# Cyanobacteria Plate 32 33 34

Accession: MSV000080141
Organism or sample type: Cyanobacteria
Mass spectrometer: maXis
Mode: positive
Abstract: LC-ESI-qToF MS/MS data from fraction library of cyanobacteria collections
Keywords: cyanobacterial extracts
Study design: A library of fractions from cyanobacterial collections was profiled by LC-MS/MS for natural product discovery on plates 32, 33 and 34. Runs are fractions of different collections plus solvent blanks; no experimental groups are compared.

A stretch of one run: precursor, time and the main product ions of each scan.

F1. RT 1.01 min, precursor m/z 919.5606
{"mz_array": [919.559,518.232,536.240,563.265,578.288,622.280,535.239,506.267,477.263,564.270], "intensity_array": [1.00,0.22,0.20,0.19,0.17,0.17,0.12,0.12,0.10,0.10]}

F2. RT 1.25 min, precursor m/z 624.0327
{"mz_array": [622.029,540.003,393.970,477.986,289.945,475.999,455.982,329.952,331.953,624.034], "intensity_array": [1.00,0.15,0.11,0.10,0.09,0.08,0.07,0.07,0.07,0.06]}

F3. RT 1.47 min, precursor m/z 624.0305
{"mz_array": [622.027,540.003,477.993,558.017,287.941,393.971,413.969,291.937,476.003,373.968], "intensity_array": [1.00,0.19,0.09,0.08,0.07,0.06,0.06,0.05,0.05,0.05]}

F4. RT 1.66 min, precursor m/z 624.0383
{"mz_array": [622.028,540.006,413.977,393.968,309.958,478.986,477.993,558.014,331.953,269.940], "intensity_array": [1.00,0.12,0.09,0.09,0.07,0.07,0.06,0.06,0.06,0.06]}

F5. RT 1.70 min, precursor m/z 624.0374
{"mz_array": [622.029,413.974,558.014,477.991,540.004,415.973,269.940,541.010,393.967,290.925], "intensity_array": [1.00,0.11,0.11,0.10,0.08,0.07,0.07,0.07,0.06,0.06]}

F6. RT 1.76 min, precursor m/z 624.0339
{"mz_array": [622.030,331.953,540.005,475.996,289.950,477.990,333.948,393.967,558.012,329.959], "intensity_array": [1.00,0.12,0.12,0.10,0.07,0.06,0.06,0.05,0.05,0.05]}

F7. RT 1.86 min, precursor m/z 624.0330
{"mz_array": [622.028,540.004,475.993,477.992,351.960,269.940,621.821,244.927,415.969,395.965], "intensity_array": [1.00,0.14,0.08,0.07,0.06,0.05,0.04,0.04,0.04,0.04]}

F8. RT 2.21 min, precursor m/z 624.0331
{"mz_array": [622.029,477.990,540.006,393.967,455.986,373.968,411.988,475.999,289.941,351.953], "intensity_array": [1.00,0.12,0.11,0.09,0.09,0.07,0.06,0.05,0.05,0.04]}

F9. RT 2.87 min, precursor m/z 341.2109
{"mz_array": [341.210,105.070,133.101,121.063,145.100,143.084,161.095,171.114,257.154,123.083], "intensity_array": [1.00,0.13,0.13,0.11,0.10,0.08,0.08,0.08,0.07,0.07]}

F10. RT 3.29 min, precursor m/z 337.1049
{"mz_array": [337.104,335.219,180.136,317.207,335.180,105.069,335.131,133.024], "intensity_array": [1.00,0.51,0.23,0.17,0.14,0.07,0.05,0.05]}

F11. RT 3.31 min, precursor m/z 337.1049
{"mz_array": [337.104,335.218,317.208,180.133,335.182,237.150], "intensity_array": [1.00,0.69,0.19,0.13,0.08,0.08]}

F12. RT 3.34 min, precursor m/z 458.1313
{"mz_array": [458.132,422.153,424.152,392.109,274.086,260.073,261.082,423.156,407.133,443.103], "intensity_array": [1.00,0.29,0.19,0.14,0.12,0.11,0.10,0.09,0.09,0.07]}

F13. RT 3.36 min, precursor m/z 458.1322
{"mz_array": [458.133,422.156,424.153,423.158,261.081,407.131,443.108,428.084,247.065,262.084], "intensity_array": [1.00,0.44,0.12,0.11,0.09,0.07,0.06,0.05,0.05,0.04]}

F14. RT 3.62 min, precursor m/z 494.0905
{"mz_array": [494.090,492.091,458.113,456.116,457.121,459.116,460.110,261.083,392.114,441.090], "intensity_array": [1.00,0.56,0.51,0.46,0.16,0.12,0.08,0.07,0.06,0.06]}

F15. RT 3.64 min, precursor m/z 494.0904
{"mz_array": [494.091,456.116,492.093,458.114,457.120,459.115,460.111,443.090,426.072,441.092], "intensity_array": [1.00,0.81,0.70,0.64,0.18,0.14,0.12,0.10,0.10,0.09]}

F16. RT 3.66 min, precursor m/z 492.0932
{"mz_array": [492.093,456.117,458.114,457.117,441.092,459.115,261.082,424.090,392.118,304.100], "intensity_array": [1.00,0.93,0.40,0.22,0.15,0.10,0.09,0.08,0.06,0.06]}

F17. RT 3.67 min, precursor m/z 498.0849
{"mz_array": [496.087,459.115,458.113,495.093,498.089,460.113,261.079,461.107,246.054,443.086], "intensity_array": [1.00,0.30,0.28,0.26,0.25,0.25,0.13,0.10,0.09,0.09]}

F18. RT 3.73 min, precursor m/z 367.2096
{"mz_array": [367.207,207.100,333.203,365.134,221.115,268.261,205.120,279.122,349.203,195.098], "intensity_array": [1.00,0.70,0.45,0.22,0.18,0.13,0.11,0.10,0.10,0.08]}

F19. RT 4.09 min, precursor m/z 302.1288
{"mz_array": [302.128,135.112,151.070], "intensity_array": [1.00,0.03,0.03]}

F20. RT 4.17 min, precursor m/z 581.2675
{"mz_array": [302.128,304.125,303.130,305.128,305.183], "intensity_array": [1.00,0.36,0.22,0.07,0.02]}

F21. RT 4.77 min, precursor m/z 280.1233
{"mz_array": [280.124,246.161,210.042,212.040,210.183,121.065,211.047,96.079,233.122,177.004], "intensity_array": [1.00,0.13,0.05,0.05,0.05,0.05,0.04,0.04,0.03,0.03]}

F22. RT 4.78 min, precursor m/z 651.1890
{"mz_array": [336.090,338.087,337.095,339.091,340.084], "intensity_array": [1.00,0.49,0.19,0.08,0.06]}

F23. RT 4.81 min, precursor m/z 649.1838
{"mz_array": [336.091,338.088,337.095,339.090,340.083], "intensity_array": [1.00,0.48,0.16,0.04,0.02]}

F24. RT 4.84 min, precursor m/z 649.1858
{"mz_array": [336.091,338.089,337.095,339.090,340.086], "intensity_array": [1.00,0.45,0.16,0.04,0.03]}

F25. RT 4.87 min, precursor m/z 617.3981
{"mz_array": [336.090,338.087,337.094,333.203,309.203,302.108,331.185,304.100,339.088,340.087], "intensity_array": [1.00,0.50,0.19,0.16,0.11,0.10,0.09,0.09,0.08,0.07]}

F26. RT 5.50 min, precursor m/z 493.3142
{"mz_array": [493.314,492.172], "intensity_array": [1.00,0.06]}

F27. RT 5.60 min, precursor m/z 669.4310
{"mz_array": [357.201,335.218,228.110,358.207,206.125,257.108,103.986,245.112,359.212,229.109], "intensity_array": [1.00,0.56,0.48,0.32,0.21,0.12,0.12,0.12,0.12,0.11]}

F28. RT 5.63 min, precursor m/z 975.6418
{"mz_array": [351.183,269.106,663.414,257.105,287.116,369.193,239.095,333.174,664.420,275.115], "intensity_array": [1.00,0.80,0.58,0.53,0.52,0.47,0.41,0.31,0.27,0.25]}

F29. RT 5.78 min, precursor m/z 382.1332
{"mz_array": [382.133,346.157,160.076,174.087,348.158,290.131,349.168,214.087,188.108,172.074], "intensity_array": [1.00,0.43,0.26,0.14,0.13,0.12,0.12,0.12,0.11,0.10]}

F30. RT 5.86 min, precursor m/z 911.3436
{"mz_array": [335.220,599.114,247.130,317.207,600.119,336.219,207.099,337.106,331.187,248.137], "intensity_array": [1.00,0.52,0.33,0.18,0.17,0.16,0.12,0.08,0.07,0.07]}
